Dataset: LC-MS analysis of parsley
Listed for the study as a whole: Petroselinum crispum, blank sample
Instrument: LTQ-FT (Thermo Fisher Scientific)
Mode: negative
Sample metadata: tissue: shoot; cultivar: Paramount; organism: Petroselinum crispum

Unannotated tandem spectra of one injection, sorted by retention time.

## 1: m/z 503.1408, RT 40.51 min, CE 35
Dominant, above 50% of base peak: 399.1650,485.1914
Minor, 5-20%: 417.2393,473.1962

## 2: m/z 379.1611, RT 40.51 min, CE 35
Dominant, above 50% of base peak: 217.1071
Minor, 5-20%: 155.1433,199.1316,213.1219,259.1199,361.2657

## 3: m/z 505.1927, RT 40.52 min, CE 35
Dominant, above 50% of base peak: 487.2703
Major, 20-50%: 401.1508,486.2975
Minor, 5-20%: 399.1326,400.1101,419.2018,445.2410,459.1497,475.2514
Trace, below 5%: 235.0160,485.2913

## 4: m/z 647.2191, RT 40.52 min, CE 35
Dominant, above 50% of base peak: 603.2285
Trace, below 5%: 397.1298

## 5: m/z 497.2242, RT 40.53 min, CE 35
Dominant, above 50% of base peak: 321.2776,335.3007,437.2361,461.2318,479.2621
Major, 20-50%: 160.9423,174.9521,478.5107
Minor, 5-20%: 157.0742,159.1084,180.1596,273.1993,317.0383,365.2879,379.4102,391.3440,409.1899,417.4333,435.2293,436.2173,451.2907,452.9776

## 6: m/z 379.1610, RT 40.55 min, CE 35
Dominant, above 50% of base peak: 217.1429
Major, 20-50%: 259.0948
Minor, 5-20%: 155.1509,199.1409,213.1988,361.1895

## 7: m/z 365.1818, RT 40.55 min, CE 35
Dominant, above 50% of base peak: 203.2026,347.1798
Minor, 5-20%: 157.0478
Trace, below 5%: 245.1902,301.2480,319.2775

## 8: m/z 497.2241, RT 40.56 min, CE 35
Dominant, above 50% of base peak: 321.3001,437.1825,479.3130
Major, 20-50%: 161.0844,174.9996,335.3344,417.4240,461.3664
Minor, 5-20%: 157.0240,273.3015,317.2319,334.6935,379.2660,391.2705,435.1256,451.2411,453.2577,460.7440,478.4547
Trace, below 5%: 159.0447,165.0044,361.3692

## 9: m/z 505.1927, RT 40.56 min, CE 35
Dominant, above 50% of base peak: 486.2155,487.2377
Major, 20-50%: 400.1844,401.1902
Minor, 5-20%: 399.1755,418.1927,459.1863,474.1443,475.2990
Trace, below 5%: 419.1986,445.1841,473.5255,485.1052

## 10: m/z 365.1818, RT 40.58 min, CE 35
Dominant, above 50% of base peak: 203.1613,347.2148
Minor, 5-20%: 157.1034
Trace, below 5%: 245.0940,301.2314,319.2632

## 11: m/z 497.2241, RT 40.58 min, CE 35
Dominant, above 50% of base peak: 321.3153,437.2923,479.2780
Major, 20-50%: 174.9889,461.2983
Minor, 5-20%: 156.9961,160.8402,335.2416,361.3379,365.2846,379.3633,417.2431,435.3547,453.1378,478.4315
Trace, below 5%: 154.9949,158.8941,317.2629,337.3161,390.8705,436.1198,450.4375

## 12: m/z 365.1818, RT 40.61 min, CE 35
Dominant, above 50% of base peak: 203.1151,347.2561
Minor, 5-20%: 157.1326,319.2239
Trace, below 5%: 301.2018

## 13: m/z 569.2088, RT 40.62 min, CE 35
Dominant, above 50% of base peak: 525.3220

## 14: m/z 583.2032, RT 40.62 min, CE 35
Dominant, above 50% of base peak: 417.1736
Major, 20-50%: 179.0233,357.1830,406.9335,419.2413,536.5002,537.3345,565.2889
Minor, 5-20%: 375.2003,376.2653,387.3300,420.1643,421.2062,431.3131,457.0534,465.3666,492.5316,498.2675,538.2853,540.8166,547.4002,564.1354

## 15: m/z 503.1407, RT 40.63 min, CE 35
Dominant, above 50% of base peak: 486.1896
Major, 20-50%: 399.1585,400.1782,485.2340
Minor, 5-20%: 418.2841,474.2926
Trace, below 5%: 417.2018,473.2440

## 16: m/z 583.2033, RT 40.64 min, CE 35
Dominant, above 50% of base peak: 417.1218,536.8900
Major, 20-50%: 178.9850,357.1855,407.3246,419.4034,539.0661,565.3122
Minor, 5-20%: 327.1154,376.2724,387.1471,420.1182,457.3822,465.3844,522.2685,535.5012,536.1896,537.9443,547.4025,564.1738
Trace, below 5%: 375.3035,406.6755

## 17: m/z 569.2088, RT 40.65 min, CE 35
Dominant, above 50% of base peak: 525.2559

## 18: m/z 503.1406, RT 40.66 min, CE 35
Dominant, above 50% of base peak: 485.1513,486.1819
Major, 20-50%: 399.1167,400.1742
Minor, 5-20%: 417.1974,418.3454,473.2654,474.2724

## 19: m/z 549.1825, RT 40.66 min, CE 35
Dominant, above 50% of base peak: 341.0839
Major, 20-50%: 502.9866
Minor, 5-20%: 387.1858,417.3441,430.1246,431.3109,489.2381,502.0030,505.2710,507.4070,530.2628,531.3078
Trace, below 5%: 427.0909,429.1100,443.2339,445.0071,487.3036,504.2975,506.3044,517.2962,518.2593

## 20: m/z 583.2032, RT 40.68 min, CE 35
Dominant, above 50% of base peak: 178.9467,417.1958,536.5834,537.3759
Major, 20-50%: 357.2392,407.3843,419.2402,539.3856,547.2820,565.3244
Minor, 5-20%: 372.8522,375.0982,376.2402,401.2101,413.3110,420.3545,431.2812,446.8163,457.3567,464.2101,465.4206,564.1948

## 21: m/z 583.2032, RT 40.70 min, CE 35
Dominant, above 50% of base peak: 417.0748,418.1392,565.9741
Major, 20-50%: 407.1870,408.2975,412.9616,419.2727
Minor, 5-20%: 179.2015,357.2664,358.3929,379.2857,388.2084,427.5073,436.1404,466.4973,489.3609,494.4241,538.1579,540.3141,547.6568,553.6968,562.8264

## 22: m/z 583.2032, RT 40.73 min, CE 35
Dominant, above 50% of base peak: 418.2051,537.9052,566.2983
Major, 20-50%: 376.8248,408.3638,414.1635,417.4241,422.4256,447.4572,448.3057,482.9617,495.9094,540.1829,547.4578,555.6297
Minor, 5-20%: 344.1489,479.1519,507.9493,512.1180,526.1945,561.8831,562.5233

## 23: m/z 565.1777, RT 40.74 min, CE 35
Dominant, above 50% of base peak: 227.1050,519.2932
Major, 20-50%: 547.1530
Minor, 5-20%: 337.2416,505.0541,521.2900,546.2034
Trace, below 5%: 419.2888,479.3111,503.1899,520.6732

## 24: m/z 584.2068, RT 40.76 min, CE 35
Dominant, above 50% of base peak: 388.2018,418.2087,547.9521,566.2312
Major, 20-50%: 414.2286,419.2267,422.1193,487.2748,509.5692,520.1608,523.4620,538.0489
Minor, 5-20%: 169.0516,225.9282,254.9445,263.9136,366.3169,374.9938,416.1711,431.3090,518.2222,565.0901

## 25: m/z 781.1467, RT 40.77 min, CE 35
Dominant, above 50% of base peak: 693.1628
Minor, 5-20%: 489.1323,531.1811,737.0262

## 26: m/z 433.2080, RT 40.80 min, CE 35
Dominant, above 50% of base peak: 387.2864
Major, 20-50%: 253.0750,301.2502,415.1964
Minor, 5-20%: 137.0621,239.2590,271.2874,273.2089,295.3592,299.2479,324.9509,333.3043,359.0475,389.0280,401.4234
Trace, below 5%: 249.0793,370.8157,374.4521,377.1669,389.6973,390.3255,399.8495

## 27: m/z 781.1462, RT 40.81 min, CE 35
Dominant, above 50% of base peak: 694.2651
Major, 20-50%: 693.4802
Minor, 5-20%: 489.1295,490.1722,602.2611,606.3656,737.5931,738.2297,764.2532
Trace, below 5%: 448.2776,564.2092,720.2037

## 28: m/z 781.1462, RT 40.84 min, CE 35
Dominant, above 50% of base peak: 693.6288,694.2769
Major, 20-50%: 764.1165
Minor, 5-20%: 284.9895,440.0983,448.2248,490.1891,532.0333,556.3375,602.2913,606.4789,611.2604,619.3439,662.0746,674.2408,688.3386,692.2766,695.5204,696.3445,722.3372,737.7829
Trace, below 5%: 447.4074

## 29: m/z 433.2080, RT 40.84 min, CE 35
Dominant, above 50% of base peak: 387.2879

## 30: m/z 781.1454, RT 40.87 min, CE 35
Dominant, above 50% of base peak: 694.2396
Minor, 5-20%: 448.1485,489.1629,490.2295,532.1988,620.2859,693.0142,737.7361,764.3309
Trace, below 5%: 695.2821
